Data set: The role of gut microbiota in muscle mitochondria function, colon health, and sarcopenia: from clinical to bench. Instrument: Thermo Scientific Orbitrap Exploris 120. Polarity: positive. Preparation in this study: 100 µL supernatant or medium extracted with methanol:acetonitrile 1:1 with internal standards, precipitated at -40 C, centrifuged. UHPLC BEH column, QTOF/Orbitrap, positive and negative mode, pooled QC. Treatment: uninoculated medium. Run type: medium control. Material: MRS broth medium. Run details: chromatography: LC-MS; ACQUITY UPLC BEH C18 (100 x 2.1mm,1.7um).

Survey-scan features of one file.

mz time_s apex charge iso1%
787.5 34 1.6e6 - -
623.4 34 1.6e6 - -
680.4 35 8.3e6 - -
411.2 35 6.6e6 - -
681.0 35 6.6e6 - -
667.4 35 5.0e6 - -
79.6 35 5.0e6 - -
682.0 35 4.9e6 - -
895.0 35 4.9e6 - -
182.1 35 4.1e6 - -
645.4 35 3.9e6 - -
152.1 35 2.6e6 - -
731.0 35 2.5e6 - -
169.1 35 2.4e6 - -
910.3 35 1.8e6 - -
802.3 35 1.7e6 - -
416.3 36 7.1e6 - -
82.1 36 7.1e6 - -
140.1 36 4.9e6 - -
732.5 36 4.9e6 - -
773.5 36 4.3e6 - -
631.4 36 3.8e6 - -
802.9 36 3.7e6 - -
667.9 36 3.6e6 - -
731.5 36 3.0e6 - -
653.9 36 2.8e6 - -
787.2 36 1.5e6 - -
192.1 36 9.5e5 - -
371.2 36 7.6e6 - -
689.5 36 6.0e6 - -
393.2 36 5.0e6 - -
455.2 36 4.6e6 - -
170.1 36 4.1e6 - -
500.3 36 4.0e6 - -
752.0 36 2.1e6 - -
775.0 37 5.0e6 - -
788.2 37 2.5e6 - -
216.1 37 1.1e6 - -
712.0 38 8.1e6 - -
796.5 38 7.8e6 - -
